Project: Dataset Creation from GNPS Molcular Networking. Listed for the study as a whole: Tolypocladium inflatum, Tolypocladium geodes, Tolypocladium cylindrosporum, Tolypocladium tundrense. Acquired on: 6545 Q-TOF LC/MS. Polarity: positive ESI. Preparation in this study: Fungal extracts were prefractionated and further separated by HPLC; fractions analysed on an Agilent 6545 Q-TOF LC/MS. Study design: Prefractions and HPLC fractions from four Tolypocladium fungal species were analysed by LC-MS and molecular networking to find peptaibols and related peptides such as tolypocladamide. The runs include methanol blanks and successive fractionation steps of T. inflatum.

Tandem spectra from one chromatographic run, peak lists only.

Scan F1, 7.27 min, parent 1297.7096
253.1042:0.057
643.3488:0.044
660.3499:1.000
661.3533:0.489
662.3558:0.122

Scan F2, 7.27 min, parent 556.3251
130.0639:0.097
186.1261:0.204
187.1260:0.117
214.1233:0.449
215.1233:0.246
230.1179:0.167
276.1350:0.118
360.1897:0.134
466.2570:1.000
467.2591:0.329
502.2964:0.141
520.3051:0.123
523.6420:0.131
556.3276:0.136

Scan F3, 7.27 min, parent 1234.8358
562.3482:0.011
580.3580:0.013
629.4055:0.021
647.4052:0.046
976.6205:0.020
1174.4431:0.011
1178.5542:0.055
1190.1438:0.031
1222.8296:0.031
1234.8326:1.000

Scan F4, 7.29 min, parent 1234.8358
86.0937:0.034
215.1366:0.022
458.3483:0.042
593.3497:0.086
647.4022:0.020
648.4214:0.021
665.4034:0.018
892.5635:0.009
1145.7408:0.015
1202.0659:0.034
1218.5555:0.021
1232.5593:0.061
1234.8351:1.000

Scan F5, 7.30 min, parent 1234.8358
220.1320:0.062
344.2572:0.032
397.2855:0.032
433.2764:0.031
452.2766:0.033
508.3042:0.056
544.3347:0.028
647.4013:0.064
665.4178:0.060
749.2701:0.031
978.6409:0.035
1152.7878:0.033
1206.6494:0.028
1234.8334:1.000

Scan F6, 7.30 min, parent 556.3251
86.0957:0.084
199.1078:0.086
203.1236:0.110
214.1206:0.302
215.1272:0.173
246.1456:0.080
284.0169:0.072
328.0817:0.071
448.2463:0.151
449.2209:0.073
466.2579:1.000
467.2586:0.249
503.2938:0.066
538.7606:0.069

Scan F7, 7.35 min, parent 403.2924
119.0728:0.255
123.0798:0.272
147.1169:0.318
152.0551:0.606
159.0809:0.168
166.0700:0.538
179.0764:1.000
193.0934:0.693
221.1242:0.365
222.1272:0.491
235.1478:0.271
275.1673:0.301
291.1682:0.366
386.2870:0.226

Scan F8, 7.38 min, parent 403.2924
81.0704:0.224
97.0995:0.285
111.0787:0.293
179.0765:1.000
181.0976:0.274
198.1452:0.116
200.8851:0.260
291.1646:0.150

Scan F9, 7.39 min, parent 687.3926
303.1873:0.019
389.2230:0.031
409.1651:0.092
444.3007:0.014
585.3141:0.030
643.0151:0.015
645.4231:0.015
653.4425:0.013
659.2957:0.020
669.3760:0.015
670.4360:0.023
678.4405:0.016
680.9295:0.012
687.3911:1.000

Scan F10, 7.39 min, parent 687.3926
84.0800:0.051
194.1516:0.079
204.1713:0.051
246.1411:0.051
339.1624:0.153
340.1624:0.045
365.1437:0.055
381.1740:0.121
392.1402:0.048
409.1675:1.000
410.1712:0.161
411.1690:0.052
670.1922:0.055
687.3934:0.373

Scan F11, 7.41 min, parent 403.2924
67.0540:0.307
91.0538:0.346
104.0482:1.000
140.9991:0.834
175.1179:0.976
177.0310:0.496

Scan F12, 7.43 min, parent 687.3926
89.0619:0.034
246.1420:0.082
301.2474:0.035
319.2655:0.040
331.2101:0.043
409.1691:0.078
453.8239:0.047
534.3420:0.033
539.3511:0.047
551.3498:0.041
564.3613:0.052
620.9393:0.033
678.4332:0.048
687.3906:1.000

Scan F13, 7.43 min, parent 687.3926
84.0805:0.092
130.0860:0.077
168.1118:0.051
179.1040:0.074
222.1456:0.055
339.1634:0.222
363.1574:0.087
409.1198:0.058
409.1676:1.000
410.1725:0.163
483.7885:0.052
548.4031:0.057
598.9462:0.055
687.3916:0.296

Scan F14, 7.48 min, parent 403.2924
105.0708:0.049
175.1455:0.105
180.1424:0.038
223.1486:0.054
275.1198:0.048
279.1667:0.036
292.6845:0.044
343.8008:0.061
363.0111:0.060
385.2788:0.081
403.2918:1.000

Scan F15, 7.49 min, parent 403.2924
86.0579:1.000
234.0634:0.659
259.0317:0.212
280.1706:0.452
330.6765:0.196
339.2718:0.101

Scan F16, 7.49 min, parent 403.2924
58.0663:0.735
69.0332:0.611
71.0866:0.250
82.0653:0.624
100.0570:0.593
105.0685:0.604
105.9527:1.000
105.9743:0.057
160.1133:0.481
167.0732:0.728
175.0145:0.327
182.0957:0.264
204.0936:0.761

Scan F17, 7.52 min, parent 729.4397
112.0840:0.054
194.1532:0.042
195.1553:0.057
220.0321:0.044
329.2233:0.048
337.1475:0.279
338.1463:0.070
393.1728:0.184
428.2709:0.044
543.2392:0.374
544.2418:0.111
563.2719:0.046
688.4131:0.062
729.4382:1.000

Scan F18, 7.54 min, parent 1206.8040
180.1369:0.047
208.1306:0.033
275.2062:0.016
341.2141:0.022
848.5663:0.025
932.5964:0.010
1061.6740:0.022
1062.6765:0.042
1187.0885:0.018
1206.8032:1.000

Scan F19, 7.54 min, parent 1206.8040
70.0650:0.060
208.1291:0.116
459.3237:0.064
550.3458:0.060
617.3790:0.038
618.3877:0.061
635.3956:0.069
748.4846:0.061
891.5868:0.042
978.5950:0.044
1017.6609:0.058
1062.6772:0.054
1103.5813:0.024
1206.8038:1.000

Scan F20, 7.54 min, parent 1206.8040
180.1385:0.259
208.1334:0.466
421.2684:0.312
532.3371:0.666
550.3471:0.494
564.3452:0.239
617.3897:1.000
618.3939:0.371
635.4001:0.971
636.4055:0.438
748.4840:0.241
749.4902:0.187
848.5582:0.198
1206.8042:0.649

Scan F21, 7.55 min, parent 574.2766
55.0537:0.465
58.9610:0.728
83.0087:0.862
84.0787:0.737
130.0474:0.431
153.0512:0.375
171.0582:0.358
171.1141:0.688
174.0842:0.391
196.1024:1.000
237.0844:0.301
262.3057:0.304
399.1723:0.420
429.2698:0.323

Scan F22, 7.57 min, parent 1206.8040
111.0785:0.046
208.1283:0.081
617.3940:0.045
848.5524:0.013
891.5378:0.026
1035.6147:0.033
1063.6840:0.024
1064.6672:0.019
1135.7408:0.008
1206.8027:1.000

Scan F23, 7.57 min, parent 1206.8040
180.1389:0.033
208.1342:0.043
459.3203:0.029
617.3893:0.203
618.4028:0.029
635.4028:0.092
636.4134:0.044
748.4785:0.096
848.5608:0.054
849.5428:0.028
933.6146:0.024
1017.6550:0.024
1165.3707:0.020
1206.8013:1.000

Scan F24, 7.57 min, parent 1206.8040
180.1387:0.260
208.1320:1.000
275.2084:0.158
421.2729:0.221
459.3256:0.176
550.3477:0.313
617.3861:0.725
618.3885:0.311
619.3979:0.170
635.3999:0.673
636.4063:0.148
748.4791:0.402
847.5419:0.163
1206.8007:0.251

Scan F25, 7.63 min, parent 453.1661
86.0585:0.039
119.0853:0.074
185.0115:0.031
219.0278:0.061
226.1144:0.056
231.1363:0.038
247.1436:0.045
278.1914:0.030
365.2118:0.063
409.2737:0.032
410.2728:0.035
424.2871:0.045
436.2531:0.042
453.1661:1.000

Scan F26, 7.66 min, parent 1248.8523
112.0752:0.140
208.1308:0.153
532.3303:0.097
550.3418:0.083
617.3885:0.228
748.4841:0.104
861.5686:0.089
946.6174:0.195
1159.7646:0.982
1160.7628:0.852
1161.7725:0.317
1162.7666:0.086
1204.7885:0.097
1248.8481:1.000

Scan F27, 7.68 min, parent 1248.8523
617.3900:0.201
635.4028:0.106
636.4074:0.095
715.8602:0.044
748.4823:0.123
861.5649:0.063
946.6165:0.064
947.6177:0.053
1159.7665:0.535
1160.7677:0.562
1161.7711:0.173
1162.7693:0.082
1204.7838:0.045
1248.8486:1.000

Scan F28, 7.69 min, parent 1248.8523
180.1376:0.200
208.1325:0.560
532.3346:0.218
550.3458:0.313
617.3898:1.000
618.3928:0.390
635.3992:0.607
636.4026:0.278
748.4827:0.431
749.4849:0.267
861.5670:0.404
946.6172:0.238
947.6210:0.272
1160.7677:0.206

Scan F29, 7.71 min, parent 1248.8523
208.1335:0.149
550.3491:0.058
617.3878:0.172
635.4023:0.206
663.3894:0.061
748.4821:0.132
861.5607:0.100
947.6252:0.107
1031.6702:0.081
1159.7677:0.838
1160.7710:0.533
1161.7734:0.315
1162.7668:0.064
1248.8473:1.000

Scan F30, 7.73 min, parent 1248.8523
457.6568:0.025
478.2833:0.033
617.3914:0.042
635.4154:0.019
874.5699:0.039
875.5557:0.013
947.6091:0.016
1148.9194:0.009
1159.7679:0.126
1160.7577:0.030
1161.7694:0.014
1194.2354:0.028
1205.7919:0.020
1248.8496:1.000

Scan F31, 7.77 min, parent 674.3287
175.1310:0.035
194.1352:0.024
252.0998:0.039
253.1011:0.038
307.0871:0.034
317.1773:0.033
336.9269:0.025
429.2165:0.031
629.9266:0.032
645.4042:0.028
657.3870:0.031
658.3350:0.042
659.3408:0.051
674.3281:1.000

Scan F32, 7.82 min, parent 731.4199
413.2697:0.045
415.1843:0.050
526.2166:0.062
543.2418:1.000
544.2438:0.498
545.2422:0.048
561.2530:0.073
662.8792:0.042
731.4192:0.428

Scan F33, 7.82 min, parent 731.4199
123.0512:0.047
151.0385:0.064
254.1088:0.053
350.1176:0.063
395.1901:0.053
415.1813:0.198
499.2208:0.049
526.2136:0.065
543.2416:1.000
544.2443:0.511
545.2461:0.103
546.2489:0.053
701.4534:0.076
715.4731:0.071

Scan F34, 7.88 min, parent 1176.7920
111.0813:0.063
349.2249:0.088
382.2675:0.109
518.3186:0.067
532.3256:0.105
550.3482:0.057
579.3882:0.066
617.3909:0.179
635.3927:0.079
662.2798:0.090
759.8250:0.058
932.4991:0.105
1158.9388:0.094
1176.7941:1.000

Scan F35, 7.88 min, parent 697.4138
261.2184:0.022
421.1702:0.016
431.2042:0.031
480.3132:0.020
514.3447:0.012
571.7990:0.032
578.2478:0.029
631.4052:0.027
653.0303:0.023
664.8367:0.022
679.4052:0.026
681.3497:0.017
684.4267:0.030
697.4142:1.000

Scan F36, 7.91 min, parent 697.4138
133.0842:0.010
222.1452:0.010
482.7547:0.011
569.3498:0.008
571.4353:0.009
615.3716:0.013
636.2493:0.011
638.7486:0.010
653.3221:0.008
662.9241:0.010
672.3618:0.008
679.4041:0.010
683.8983:0.008
697.4146:1.000

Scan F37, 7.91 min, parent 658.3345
123.0422:0.016
178.1152:0.009
194.1550:0.017
222.1445:0.011
230.0975:0.014
274.1850:0.014
428.3038:0.009
494.1943:0.010
514.3225:0.012
528.2477:0.012
593.2870:0.012
640.3268:0.012
640.4186:0.019
658.3358:1.000

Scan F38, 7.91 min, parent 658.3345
112.0811:0.047
123.0412:0.241
135.0407:0.553
136.0440:0.053
155.0807:0.049
174.1574:0.046
194.1522:0.046
223.1498:0.051
253.1051:0.115
356.1580:0.053
502.2186:0.070
522.3528:0.048
640.3176:0.084
658.3338:1.000

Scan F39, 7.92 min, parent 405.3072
84.0796:0.010
97.0991:0.089
119.0834:0.049
167.9916:0.021
168.1336:0.048
187.1399:0.016
195.1400:0.065
291.2124:0.011
313.2266:0.017
315.1570:0.031
345.2706:0.069
374.2388:0.032
387.2998:0.017
405.3083:1.000

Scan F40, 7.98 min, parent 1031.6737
222.1447:0.103
532.3341:0.120
618.3898:0.107
635.4030:0.116
748.4838:0.236
749.4761:0.082
833.5738:0.075
861.5634:0.140
928.5923:0.065
946.6188:0.504
947.6230:0.081
948.6313:0.108
989.0853:0.062
1031.6772:1.000

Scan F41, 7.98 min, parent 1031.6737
208.1299:0.204
421.2637:0.212
550.3452:0.237
617.3882:1.000
618.3893:0.264
619.3958:0.245
635.3997:0.769
636.4051:0.248
748.4853:0.691
749.4853:0.342
750.4952:0.259
862.5638:0.169
946.6130:0.190
947.6199:0.187

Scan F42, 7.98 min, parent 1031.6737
111.0803:0.084
180.1383:0.481
181.1401:0.079
208.1315:1.000
209.1349:0.141
222.1467:0.077
421.2726:0.119
478.2907:0.118
532.3373:0.174
533.3383:0.150
550.3478:0.206
589.3941:0.076
617.3871:0.200
635.3912:0.074

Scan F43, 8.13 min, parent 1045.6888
222.1498:0.041
546.3511:0.047
631.4039:0.103
649.4160:0.155
650.4182:0.081
762.5051:0.047
763.4978:0.057
875.5797:0.184
876.5834:0.151
960.6340:0.224
961.6383:0.259
962.6411:0.079
1002.1880:0.046
1045.6876:1.000

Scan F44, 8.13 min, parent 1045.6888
194.1539:0.392
222.1470:0.627
435.2855:0.301
546.3539:0.526
564.3625:0.304
631.4056:1.000
632.4080:0.613
633.4128:0.296
649.4152:0.768
650.4194:0.507
762.4979:0.688
763.5001:0.387
875.5833:0.316
876.5930:0.271

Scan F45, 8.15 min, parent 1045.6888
194.1547:0.048
222.1454:0.030
528.3495:0.039
564.3633:0.029
577.3547:0.035
631.4066:0.097
632.4071:0.041
649.4145:0.106
762.4999:0.107
875.5815:0.104
876.5862:0.028
960.6332:0.392
961.6383:0.215
1045.6864:1.000

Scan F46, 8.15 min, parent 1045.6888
194.1540:0.141
222.1481:0.619
546.3514:0.360
564.3602:0.141
565.3651:0.146
631.4056:1.000
632.4089:0.644
649.4155:0.838
650.4159:0.217
762.4965:0.410
763.5042:0.215
875.5809:0.292
876.5861:0.265
960.6338:0.206

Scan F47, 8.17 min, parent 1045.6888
577.3629:0.040
631.3528:0.040
631.4030:0.106
649.4166:0.099
762.4980:0.138
875.5839:0.048
876.5834:0.065
912.7413:0.038
960.6362:0.260
961.6379:0.235
962.6385:0.048
971.5375:0.042
1040.1648:0.064
1045.6892:1.000

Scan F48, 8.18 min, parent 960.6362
222.1498:0.080
441.3029:0.068
564.3614:0.087
631.4030:0.232
632.4058:0.065
649.4110:0.287
650.4251:0.084
762.4999:0.251
763.4957:0.193
867.0035:0.078
875.5797:0.379
876.5793:0.150
877.5922:0.072
960.6341:1.000

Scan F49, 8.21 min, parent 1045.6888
547.3630:0.034
577.3511:0.039
596.3992:0.048
631.4081:0.086
632.4050:0.041
649.4166:0.202
762.5001:0.173
875.5848:0.058
876.5825:0.055
927.8816:0.033
960.6389:0.237
961.6392:0.124
962.6358:0.102
1045.6868:1.000

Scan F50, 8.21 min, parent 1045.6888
111.0785:0.058
194.1526:0.405
195.1555:0.097
222.1484:1.000
223.1510:0.190
300.2292:0.046
328.2199:0.048
435.2825:0.107
546.3508:0.280
547.3549:0.153
564.3623:0.122
603.4095:0.065
631.4074:0.173
632.4069:0.105

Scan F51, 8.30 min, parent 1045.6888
194.1509:0.226
222.1484:0.552
435.2813:0.174
546.3510:0.240
564.3624:0.135
631.4044:1.000
632.4092:0.301
649.4147:0.365
650.4188:0.192
762.4981:0.328
763.4967:0.284
875.5854:0.237
876.5874:0.179
960.6300:0.149

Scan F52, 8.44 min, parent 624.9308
194.1529:0.474
204.1697:0.266
222.1483:0.971
289.2236:0.398
374.2744:0.109
435.2835:0.101
487.3595:0.140
546.3527:0.145
547.3562:0.088
564.3631:0.181
600.4429:1.000
601.4457:0.452
615.9243:0.193
616.4285:0.136

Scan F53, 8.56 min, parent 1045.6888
222.1471:0.051
564.3656:0.040
631.4066:0.037
649.4155:0.140
762.4968:0.099
763.4927:0.050
875.5829:0.097
876.5889:0.067
960.6356:0.196
961.6386:0.175
962.3667:0.030
962.6429:0.082
963.6498:0.026
1045.6873:1.000

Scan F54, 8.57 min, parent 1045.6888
194.1526:0.572
195.1564:0.095
222.1482:1.000
223.1511:0.138
435.2826:0.111
492.3012:0.051
546.3531:0.171
547.3550:0.098
564.3629:0.147
565.3642:0.043
631.4069:0.231
632.4088:0.121
649.4163:0.071
650.4139:0.044

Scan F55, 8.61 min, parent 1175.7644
617.3885:0.544
618.3911:0.149
635.3988:0.812
636.4014:0.171
748.4836:0.764
749.4852:0.234
861.5670:0.493
862.5741:0.298
946.6193:1.000
947.6208:0.665
948.6276:0.236
1031.6716:0.693
1032.6737:0.539
1033.6761:0.209

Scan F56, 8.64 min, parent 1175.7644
532.3351:0.084
550.3422:0.041
617.3948:0.055
635.4013:0.111
748.4855:0.054
749.4763:0.062
861.5632:0.082
946.6154:0.347
947.6257:0.102
1031.6716:0.886
1032.6765:0.619
1033.6801:0.157
1034.6831:0.098
1175.7578:1.000

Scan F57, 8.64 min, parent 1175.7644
208.1311:0.163
532.3384:0.265
617.3897:0.745
635.4006:0.570
636.4011:0.314
748.4831:0.533
861.5692:0.606
862.5714:0.212
946.6206:1.000
947.6221:0.782
948.6266:0.323
1031.6725:0.733
1032.6760:0.493
1033.6799:0.333

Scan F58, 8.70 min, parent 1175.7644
617.3925:0.080
636.3982:0.046
748.4794:0.053
861.5664:0.134
946.6176:0.171
947.6187:0.108
1031.6725:1.000
1032.6781:0.376
1033.6836:0.104
1175.7595:0.948

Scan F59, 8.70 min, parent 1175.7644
208.1340:0.219
617.3930:0.351
635.4014:0.591
636.4034:0.159
748.4813:0.440
749.4909:0.222
861.5637:0.299
862.5684:0.265
946.6199:1.000
947.6269:0.577
948.6220:0.347
1031.6714:0.415
1032.6754:0.365
1033.6812:0.152

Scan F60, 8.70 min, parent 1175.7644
180.1373:0.200
208.1331:0.768
222.1474:0.158
421.2714:0.150
532.3368:0.534
533.3378:0.146
550.3441:0.178
617.3904:1.000
618.3941:0.481
635.4012:0.391
636.4031:0.295
748.4839:0.263
749.4861:0.135
861.5683:0.158
